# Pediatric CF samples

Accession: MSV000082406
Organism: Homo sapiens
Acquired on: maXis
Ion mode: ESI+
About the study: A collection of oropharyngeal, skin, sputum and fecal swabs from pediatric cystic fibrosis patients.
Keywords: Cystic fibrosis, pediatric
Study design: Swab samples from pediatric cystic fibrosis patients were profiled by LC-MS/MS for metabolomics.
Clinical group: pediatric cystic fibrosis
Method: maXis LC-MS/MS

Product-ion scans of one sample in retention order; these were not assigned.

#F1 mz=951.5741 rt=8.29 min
206.8958:6 207.0995:7 226.9508:9 284.0868:6 314.1749:6 365.1295:8 495.2579:7 499.3769:7 516.7863:6 951.5807:100

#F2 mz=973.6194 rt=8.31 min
221.1312:6 230.2126:7 405.7144:7 455.2614:7 495.2612:7 729.5190:6 780.3600:6 952.6486:16 953.6481:19 973.6157:100

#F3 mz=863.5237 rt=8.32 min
265.2499:5 289.0971:5 290.0782:4 383.1869:4 397.6747:4 438.2496:5 523.2475:5 624.4520:5 860.5369:5 863.5227:100

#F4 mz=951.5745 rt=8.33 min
133.0809:10 362.9978:6 399.1979:5 477.2508:5 479.2656:5 519.2720:5 596.2634:6 625.3016:5 948.5779:5 951.5722:100

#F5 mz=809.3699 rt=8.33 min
184.0698:34 185.0737:4 283.2608:3 337.1022:26 338.0999:3 495.2545:100 496.2605:23 497.2576:6 806.5144:3 807.5708:2

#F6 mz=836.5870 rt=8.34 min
184.0708:9 365.1327:41 366.1408:8 369.2930:7 415.2433:8 495.2539:100 496.2581:25 577.5338:7 819.5659:36 820.5653:16

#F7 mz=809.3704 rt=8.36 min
184.0702:61 185.0740:6 283.2613:6 337.1006:34 439.1918:8 495.2531:100 496.2601:35 497.2599:11 789.5505:9 807.5358:5

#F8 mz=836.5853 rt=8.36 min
141.1584:23 184.0712:21 273.2398:20 365.1321:45 366.1438:22 495.2544:100 496.2567:23 819.5543:86 820.5618:46 834.5475:23

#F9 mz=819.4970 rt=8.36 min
139.0736:4 149.0558:3 184.0690:13 300.2860:3 322.1894:3 369.3064:4 507.3246:3 781.4472:3 817.5662:3 819.4949:100

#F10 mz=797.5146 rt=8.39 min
149.0482:5 163.0732:5 184.0680:11 325.1987:5 367.1086:7 417.2324:6 445.3076:5 484.3784:5 495.2541:12 797.5138:100

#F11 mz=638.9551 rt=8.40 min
117.0873:19 175.1333:16 233.1774:12 244.1628:5 291.2117:7 325.1955:85 325.2657:7 326.2011:11 337.1026:100 338.1019:15

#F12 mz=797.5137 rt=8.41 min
184.0706:15 262.2549:8 323.0915:6 411.1342:7 463.2370:7 481.2582:6 495.2512:9 778.5207:6 795.5225:7 797.5148:100

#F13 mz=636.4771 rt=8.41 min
117.0872:30 133.0841:11 175.1302:31 233.1719:26 273.1827:10 291.2116:14 325.1960:100 326.1940:12 331.2045:14 337.1012:98

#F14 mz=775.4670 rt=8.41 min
171.1131:7 184.0688:4 279.1862:5 365.1335:5 385.2695:12 407.1639:6 468.2676:4 509.2319:4 537.2883:4 775.4675:100

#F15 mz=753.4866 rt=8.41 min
165.0840:9 184.0684:49 291.2478:9 337.2697:11 361.2676:18 387.2864:12 441.3282:10 445.3106:10 695.4587:12 753.4901:100

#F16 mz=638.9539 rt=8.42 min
115.0711:6 117.0880:17 175.1307:21 233.1745:21 325.1951:96 326.1981:19 337.1006:100 338.1034:11 389.2438:13 637.3973:7

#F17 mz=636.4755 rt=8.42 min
117.0893:27 175.1257:19 233.1708:20 325.1977:90 326.1985:12 337.1013:100 338.1013:29 349.2564:13 407.2987:12 465.3461:11

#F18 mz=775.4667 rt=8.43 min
141.1568:6 149.0535:6 193.0865:5 248.2061:6 326.3060:5 385.2668:18 771.4621:7 773.4661:5 773.5119:6 775.4683:100

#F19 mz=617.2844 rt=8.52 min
125.0081:9 133.0801:12 149.1287:7 163.0735:9 185.0942:8 293.2018:12 561.2444:8 614.4108:9 615.4443:41 617.2861:100

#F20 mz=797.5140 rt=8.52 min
184.0701:6 262.2520:5 337.1034:19 445.3060:6 481.2767:100 482.2772:31 483.3797:8 601.3026:10 602.3065:4 797.5165:90

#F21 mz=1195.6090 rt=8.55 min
472.2667:3 505.3541:3 579.3190:8 601.3207:13 602.3188:9 617.2859:100 618.2864:25 619.2770:6 620.2883:3 856.3962:3

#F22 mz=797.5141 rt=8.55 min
337.1020:28 338.1052:3 401.2847:3 445.3135:5 481.2751:100 482.2822:31 483.2802:5 483.3797:7 601.3086:5 797.5110:41

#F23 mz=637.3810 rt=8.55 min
141.0863:8 149.0576:9 325.1956:100 326.1992:15 337.1025:81 338.1094:21 365.1382:8 391.1581:8 635.4225:10 637.3839:8

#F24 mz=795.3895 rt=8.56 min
184.0699:3 337.1027:37 338.1086:7 481.2748:100 482.2769:26 483.2692:5 483.3859:7 484.3862:4 775.5251:9 776.5245:5

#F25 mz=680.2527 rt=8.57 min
184.0703:2 262.9903:2 319.0570:1 337.1017:45 338.1033:13 365.1337:100 366.1367:24 367.1447:3 613.4139:1 677.4332:1

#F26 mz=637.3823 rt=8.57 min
115.0702:16 117.0844:7 157.1193:7 164.9187:7 325.1984:100 326.2020:10 337.1040:66 338.1067:23 525.2049:6 635.4201:14

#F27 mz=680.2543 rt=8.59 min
184.0697:4 207.1276:1 227.1267:3 243.0925:2 262.9962:1 337.1022:54 338.1028:12 365.1334:100 366.1361:22 367.1398:5

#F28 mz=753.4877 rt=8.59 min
146.9779:8 184.0694:24 185.1099:7 323.0927:8 361.2729:8 365.1302:9 401.2785:7 549.4908:7 571.4700:9 753.4864:100

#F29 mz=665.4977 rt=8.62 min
175.1289:35 233.1746:24 291.2120:29 325.1963:54 337.1004:44 338.1111:16 365.1339:100 366.1416:18 389.2410:26 663.4321:20

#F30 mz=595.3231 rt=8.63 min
180.9855:83 198.9977:20 234.9964:17 237.0473:11 244.9873:14 262.9925:100 263.9955:8 291.0531:11 319.0553:24 449.1893:17

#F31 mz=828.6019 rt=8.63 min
133.0815:6 177.1080:8 291.2641:5 309.2772:100 310.2798:16 311.2767:7 589.3078:7 811.5773:8 825.4202:6 828.5981:15

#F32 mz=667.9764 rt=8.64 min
117.0872:37 175.1296:65 233.1720:33 283.2602:56 291.2154:37 325.1992:53 365.1367:100 389.2467:28 447.2946:25 665.4307:25

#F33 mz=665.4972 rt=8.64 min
115.0716:29 117.0881:46 138.0503:26 175.1320:35 233.1709:83 291.2148:41 325.1930:54 365.1333:100 366.1362:32 663.4338:38

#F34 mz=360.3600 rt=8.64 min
91.0498:6 105.0294:100 106.0313:6 135.0401:3 162.9940:4 163.0719:33 164.0788:5 247.1662:2 268.2990:14 360.3602:4

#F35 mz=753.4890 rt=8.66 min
133.0801:15 184.0692:21 323.0772:10 337.1068:11 339.2454:10 361.2724:21 363.2910:11 401.2805:13 571.4686:15 753.4866:100

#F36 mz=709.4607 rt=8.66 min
184.0709:100 185.0756:4 337.1015:6 365.1341:35 366.1373:8 395.2397:3 401.2837:2 706.5412:2 707.5425:3 709.4579:16

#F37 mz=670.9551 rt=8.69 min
163.0699:29 175.1288:55 186.1216:46 215.1403:36 365.1308:67 366.1357:42 389.2428:29 505.3343:33 669.4299:30 670.9576:100

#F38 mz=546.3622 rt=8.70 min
177.0511:18 179.0670:22 205.0467:13 207.0626:20 223.0569:76 241.0701:18 251.0522:100 252.0549:13 269.0633:31 279.1203:17

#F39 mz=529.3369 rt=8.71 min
169.0458:17 177.0506:51 179.0671:41 195.0623:28 205.0491:14 223.0567:90 251.0515:100 252.0574:13 269.0647:17 279.1234:25

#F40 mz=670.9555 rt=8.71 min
163.0741:45 233.1746:62 313.1956:39 325.2013:41 365.1402:30 366.1398:27 447.2942:29 563.3676:57 621.4165:27 670.9513:100

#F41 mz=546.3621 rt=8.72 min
177.0514:27 179.0683:23 205.0467:16 207.0628:16 223.0577:76 241.0688:13 251.0524:100 252.0569:12 269.0642:30 279.1195:12

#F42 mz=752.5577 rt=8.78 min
85.1000:34 133.0972:34 146.9768:55 171.1139:38 184.0688:66 337.0985:100 361.2732:94 387.2843:36 439.3105:35 611.5371:39

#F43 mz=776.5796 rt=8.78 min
133.0845:78 184.0762:100 278.2428:86 361.2655:98 365.1305:89 385.2692:85 392.2865:83 578.5156:100 596.5263:94 597.5099:79

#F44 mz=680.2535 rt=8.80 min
164.9161:3 184.0696:2 243.0937:2 337.1042:42 338.1071:11 339.1092:2 365.1347:100 366.1378:17 367.1354:3 677.3955:1

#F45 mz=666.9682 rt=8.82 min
115.0737:21 173.1122:22 185.1114:27 231.1564:24 233.1704:20 243.1543:12 325.1979:48 365.1372:78 366.1340:21 665.4352:100

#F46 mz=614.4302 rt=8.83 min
161.1368:3 293.2107:3 317.1711:9 331.1671:3 335.2208:4 372.0310:3 396.3630:4 553.3644:6 612.4478:5 614.4292:100

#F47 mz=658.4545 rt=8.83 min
117.0807:28 175.1297:36 231.1558:36 245.1396:27 504.3257:31 643.4504:82 644.4485:27 655.4811:31 656.4334:30 658.4553:100

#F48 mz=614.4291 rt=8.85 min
134.0917:7 231.0883:6 255.1192:7 277.1461:6 317.1720:14 337.1004:27 338.1095:7 396.3559:7 553.3547:11 614.4310:100

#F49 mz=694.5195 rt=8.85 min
117.0858:50 175.1313:45 184.0662:18 233.1659:13 309.2734:100 337.0985:32 447.2903:16 465.3445:16 691.4381:17 692.4449:20

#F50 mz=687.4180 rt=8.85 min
185.0739:6 237.1398:5 284.1526:6 333.1001:6 337.1028:12 338.1094:5 476.2952:5 615.4153:6 685.4678:35 687.4167:100

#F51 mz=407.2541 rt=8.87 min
136.9962:82 137.1504:8 146.9818:12 155.0039:9 164.9919:100 165.9959:10 183.0008:10 206.2243:10 283.2570:30 363.1983:8

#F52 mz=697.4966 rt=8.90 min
115.0714:32 117.0859:62 157.1170:32 175.1298:100 186.1184:27 233.1733:43 291.2155:46 337.2719:32 479.1855:27 563.3749:26

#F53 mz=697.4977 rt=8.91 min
117.0871:83 175.1283:94 186.1198:60 233.1713:100 291.2149:74 389.2500:54 423.1273:60 447.2933:55 479.1858:42 695.4331:44

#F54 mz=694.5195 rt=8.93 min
117.0872:63 157.1184:27 175.1302:68 233.1701:100 251.1813:21 291.2115:36 337.1010:27 349.2570:25 503.3191:21 563.3813:21

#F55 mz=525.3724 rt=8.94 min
109.0962:8 121.0623:6 133.1037:7 175.1105:6 186.1353:5 211.1562:5 255.2083:6 303.1937:5 523.3644:5 525.3746:100

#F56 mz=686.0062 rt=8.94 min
117.0870:62 163.1084:27 175.1301:75 177.1123:26 184.0697:100 233.1700:64 337.1053:52 337.2798:26 371.2403:26 377.3266:31

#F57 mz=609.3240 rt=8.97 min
309.2748:20 310.2827:11 321.1292:12 327.2251:54 395.3660:13 413.3785:14 507.2586:19 553.2610:14 607.3753:12 609.3237:100

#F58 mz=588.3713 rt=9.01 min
165.0137:6 190.9952:17 209.0046:44 210.0095:6 227.0173:3 236.9993:100 238.0027:10 255.0112:63 256.0132:10 311.0756:10

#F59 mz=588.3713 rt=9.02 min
147.1135:5 157.0060:5 165.0131:8 190.9949:24 199.1330:6 209.0047:66 237.0001:100 238.0049:5 255.0105:64 311.0751:7

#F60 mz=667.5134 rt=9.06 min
279.0568:12 325.1979:37 361.2327:12 365.1354:59 463.2439:17 606.3619:12 664.4659:11 665.3215:12 665.4323:80 667.5092:100

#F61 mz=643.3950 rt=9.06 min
283.0088:17 285.0179:15 309.2159:14 312.0073:16 317.1699:12 337.0992:47 365.1420:12 641.4010:14 641.4562:22 643.3892:100

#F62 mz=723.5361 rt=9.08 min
117.0874:45 175.1273:97 184.0716:26 233.1733:93 337.0981:40 337.2704:31 361.2751:58 365.1346:78 407.2945:40 721.3747:100

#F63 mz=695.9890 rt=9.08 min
175.1297:15 337.1013:100 338.1000:12 367.0694:10 387.2419:13 422.3507:8 447.2898:10 505.3385:8 693.4950:11 694.4680:8

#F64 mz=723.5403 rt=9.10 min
117.0857:65 157.1146:31 175.1292:94 186.1231:30 233.1703:68 291.2158:37 331.2183:28 361.2737:70 365.1344:29 721.3774:100

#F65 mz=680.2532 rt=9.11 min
133.0798:3 177.1061:2 184.0712:3 199.1292:2 337.1014:48 338.1058:15 339.1046:3 365.1346:100 366.1368:31 367.1382:4

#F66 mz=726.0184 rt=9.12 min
117.0865:58 175.1284:100 186.1199:44 233.1709:96 273.1864:30 291.2154:81 361.2690:41 365.1359:52 407.2975:37 505.3346:31

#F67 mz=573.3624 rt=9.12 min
165.0167:12 167.0313:11 171.0273:7 183.0245:14 211.0209:17 239.0186:21 257.0254:100 261.1107:7 337.0999:19 365.1325:8

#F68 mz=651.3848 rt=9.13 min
250.9882:2 260.9798:2 278.9887:24 279.9942:3 296.9968:5 335.0497:3 337.1014:100 338.1052:16 339.1076:4 353.0674:4

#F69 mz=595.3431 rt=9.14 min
95.0788:2 199.1308:5 259.0242:2 465.2064:9 521.2787:2 539.2816:13 540.2857:5 541.2852:2 593.3237:4 595.3426:100

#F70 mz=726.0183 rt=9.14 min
115.0717:55 117.0864:100 157.1180:55 175.1290:97 233.1713:69 291.2172:43 361.2701:61 447.2906:65 505.3335:50 723.4698:54

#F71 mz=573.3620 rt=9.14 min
165.0107:11 171.0269:35 183.0270:15 239.0191:14 243.0198:10 257.0267:100 337.0996:22 365.1331:25 527.3398:10 571.3945:10

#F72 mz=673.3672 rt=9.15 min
184.0769:15 233.2217:8 279.1194:8 407.2053:47 408.2051:10 487.1790:11 543.2379:12 571.2986:8 617.3022:26 673.3652:100

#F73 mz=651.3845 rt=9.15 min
204.9919:4 207.0001:7 232.9810:4 260.9706:4 278.9877:34 296.9965:6 335.0467:7 337.1015:100 338.1042:24 409.1235:4

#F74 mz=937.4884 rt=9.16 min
131.0825:9 183.2120:11 365.1325:19 367.3647:12 449.3138:10 593.3349:30 595.3422:100 596.3447:35 933.5933:9 935.6254:15

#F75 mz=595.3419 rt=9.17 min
199.1306:7 391.2175:5 437.2060:7 493.2371:5 537.2673:31 538.2714:6 539.2741:14 592.3416:5 593.3287:100 595.3439:70

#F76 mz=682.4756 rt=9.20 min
177.1104:7 203.1256:6 233.1712:6 337.1023:48 338.1048:13 365.1336:100 366.1369:38 367.1390:8 679.4023:82 680.4059:48

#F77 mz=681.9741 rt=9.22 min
117.0871:7 271.0801:7 337.1006:49 338.1082:9 365.1330:100 366.1379:24 367.1429:6 401.2209:7 679.4025:98 680.4039:38

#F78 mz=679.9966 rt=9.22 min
115.0717:3 184.0714:3 203.1233:6 233.1766:3 309.2725:3 337.1026:49 338.1025:11 365.1333:100 366.1365:18 677.4692:3

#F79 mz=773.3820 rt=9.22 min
177.1096:12 184.0706:29 185.0689:15 279.1863:14 337.1017:17 365.1299:13 385.2699:14 621.4216:11 771.4681:15 773.3859:100

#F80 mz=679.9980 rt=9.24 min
325.1981:4 337.1008:56 338.1061:10 339.1108:6 365.1351:100 366.1395:34 401.2121:4 677.3738:4 677.4169:4 678.3947:5

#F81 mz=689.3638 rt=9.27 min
184.0695:55 187.0240:12 233.0317:10 395.2101:10 423.1989:12 479.2565:61 497.2801:26 633.2928:18 687.4924:27 689.3605:100

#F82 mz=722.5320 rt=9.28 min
115.0707:47 117.0891:35 184.0716:59 186.1226:23 233.1737:25 337.1110:24 361.2699:100 362.2792:20 364.2539:43 445.2853:22

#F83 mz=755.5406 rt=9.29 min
117.0885:13 146.9765:13 175.1309:20 184.0710:100 291.2159:25 361.2649:15 389.3049:25 390.3073:16 611.5312:17 755.5443:45

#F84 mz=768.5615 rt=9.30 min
175.1298:12 184.0700:100 186.0789:10 215.1751:10 337.1068:10 338.1031:13 341.3043:16 367.8302:12 627.5316:50 628.5362:18

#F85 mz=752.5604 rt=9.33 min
115.0702:60 117.0877:100 157.1185:50 175.1292:88 233.1708:90 361.2729:87 364.2611:65 389.3000:75 611.5403:45 752.5506:62

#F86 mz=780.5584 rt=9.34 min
175.1302:17 184.0700:98 215.1332:19 309.2754:25 337.0976:21 365.1347:25 386.2698:19 777.5609:17 778.5542:20 780.5586:100

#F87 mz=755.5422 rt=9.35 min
117.0867:50 157.1180:22 175.1299:51 184.0705:100 186.1196:22 233.1726:50 291.2147:30 560.5044:23 563.3773:22 755.5435:36

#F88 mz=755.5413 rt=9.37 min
117.0867:45 157.1181:28 175.1303:55 184.0702:100 186.1197:29 233.1724:60 291.2144:23 447.2899:22 505.3348:25 755.5452:34

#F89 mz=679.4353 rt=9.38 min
147.1090:9 238.1941:6 321.0435:7 337.1039:42 365.1344:100 366.1425:25 371.2743:6 423.1997:7 491.3353:10 677.3920:21

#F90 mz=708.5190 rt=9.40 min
87.0388:12 175.1309:10 184.0718:100 233.1712:13 279.1764:10 365.1335:30 705.3806:30 705.4670:8 706.3872:15 706.5355:28

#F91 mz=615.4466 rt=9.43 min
123.1107:6 124.0768:6 149.1287:6 189.1277:6 227.1219:5 261.1356:6 278.1063:7 289.1763:8 613.4710:11 615.4408:100

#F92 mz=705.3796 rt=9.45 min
184.0701:100 185.0725:8 361.1649:5 365.1366:17 447.1967:6 476.2301:6 702.4688:7 702.9482:5 703.5254:5 705.3791:46

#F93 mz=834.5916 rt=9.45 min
184.0722:30 236.2326:45 264.2658:56 265.2706:20 309.2749:33 474.4673:29 492.4749:100 493.4792:49 816.5778:19 817.5896:20

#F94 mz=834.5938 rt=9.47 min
184.0698:40 229.1418:13 236.2343:58 264.2650:73 265.2752:18 309.2751:46 474.4653:21 492.4763:100 493.4745:24 816.5679:15

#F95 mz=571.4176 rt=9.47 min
141.0866:5 181.1150:6 210.0740:5 225.1558:7 241.1964:5 337.1114:9 425.3303:10 525.8722:5 569.4324:14 571.4162:100

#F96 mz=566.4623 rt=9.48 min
110.1063:11 111.0786:9 197.0753:8 217.1038:9 311.2944:100 312.2988:27 337.0996:12 365.1558:8 499.3762:8 564.3622:12

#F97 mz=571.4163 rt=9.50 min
133.0808:7 147.0771:10 241.1915:8 312.2943:7 319.1780:6 365.1340:6 388.2696:8 507.3658:6 569.4512:13 571.4142:100

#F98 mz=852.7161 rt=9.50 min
117.0866:12 227.1236:13 277.2112:11 283.2593:100 284.2650:10 305.9804:18 650.5672:9 781.5604:9 849.6326:16 852.7104:23

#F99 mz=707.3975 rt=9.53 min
184.0711:36 185.0747:5 294.9970:5 365.1322:12 577.2649:6 607.3400:4 651.3340:12 652.3491:3 705.4486:3 707.3964:100

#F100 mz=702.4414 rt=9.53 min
184.0706:48 223.0201:21 249.0013:24 267.0117:13 295.0056:100 296.0126:11 313.0166:67 337.2699:14 369.0796:19 425.1402:9

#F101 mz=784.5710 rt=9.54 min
157.1178:24 175.1288:39 184.0707:100 215.1387:30 365.1355:25 722.4895:22 780.5530:73 781.5557:86 782.5605:78 784.5790:50

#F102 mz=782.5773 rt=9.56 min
117.0872:20 175.1306:15 184.0718:18 233.1740:26 505.3388:9 563.3792:9 721.4819:21 779.4549:10 780.4644:10 780.5532:100

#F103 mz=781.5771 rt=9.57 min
117.0872:52 157.1181:31 175.1301:100 184.0710:55 233.1705:53 291.2104:27 389.2502:30 721.4752:59 779.4525:54 779.5610:28

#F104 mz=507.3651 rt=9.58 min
157.1161:5 175.1522:5 195.1002:6 199.1321:7 229.1386:5 313.2690:7 395.2358:5 450.3134:5 505.3465:8 507.3648:100

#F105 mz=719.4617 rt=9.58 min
184.0696:29 236.9968:43 283.0119:23 283.2653:27 333.0350:56 367.1449:26 389.0991:30 577.5140:30 667.3351:29 719.4698:100

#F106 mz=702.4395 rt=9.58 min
184.0715:41 248.9994:35 267.0098:12 287.0298:12 295.0057:100 296.0068:14 313.0168:47 323.0706:13 333.0374:29 369.0786:17

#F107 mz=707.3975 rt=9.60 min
184.0694:11 297.0232:3 315.0320:3 333.0325:3 365.1334:6 577.2625:4 595.2657:2 651.3360:10 652.3419:4 707.3966:100

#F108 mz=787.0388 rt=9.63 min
117.0857:40 175.1280:36 184.0690:65 186.1207:49 233.1747:29 244.1622:31 389.2493:35 679.4529:31 784.5747:35 787.0396:100

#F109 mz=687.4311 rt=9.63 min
207.0266:19 225.0336:17 229.0301:14 269.0269:14 295.0047:16 297.0222:100 301.0150:14 313.0191:16 315.0328:74 357.0745:11

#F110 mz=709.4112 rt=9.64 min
184.0699:4 297.0219:3 365.1331:5 579.2778:4 607.3431:2 651.3341:5 653.3481:9 654.3609:3 707.3967:32 709.4108:100

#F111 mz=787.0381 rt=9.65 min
117.0864:28 175.1276:28 184.0701:51 186.1222:31 233.1717:31 447.2904:25 505.3325:25 563.3760:20 784.5787:41 787.0383:100

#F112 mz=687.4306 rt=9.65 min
184.0731:9 225.0392:18 251.0167:14 267.0112:9 269.0281:9 297.0216:100 298.0228:10 315.0323:67 316.0329:11 687.4360:12

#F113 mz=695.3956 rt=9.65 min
189.1091:13 227.1263:31 355.2763:11 399.2489:24 489.3568:14 491.3716:16 593.3241:19 639.3350:12 693.4869:23 695.4003:100

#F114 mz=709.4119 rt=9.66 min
184.0708:8 298.0238:3 337.1054:6 365.1352:5 579.2732:4 651.3315:5 653.3494:9 654.3471:3 707.3942:33 709.4122:100

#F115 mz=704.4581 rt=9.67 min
184.0695:33 225.0360:15 295.0074:31 297.0215:100 313.0158:16 315.0329:90 316.0346:14 365.1309:18 371.0969:28 427.1579:18

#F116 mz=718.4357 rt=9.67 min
184.0711:19 239.0894:28 293.0635:20 295.1526:28 311.0732:18 323.1447:56 367.1399:28 423.2005:100 424.2026:29 497.2746:30

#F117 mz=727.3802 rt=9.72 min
337.1022:100 338.1047:18 413.2609:6 667.3329:6 668.3364:7 723.3976:23 724.3940:29 725.4084:17 725.4858:6 725.5717:6

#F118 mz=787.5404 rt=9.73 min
175.1298:26 184.0710:80 606.5438:25 621.4136:25 624.5513:34 784.5775:59 785.5278:100 785.5699:77 786.0282:58 787.5461:45
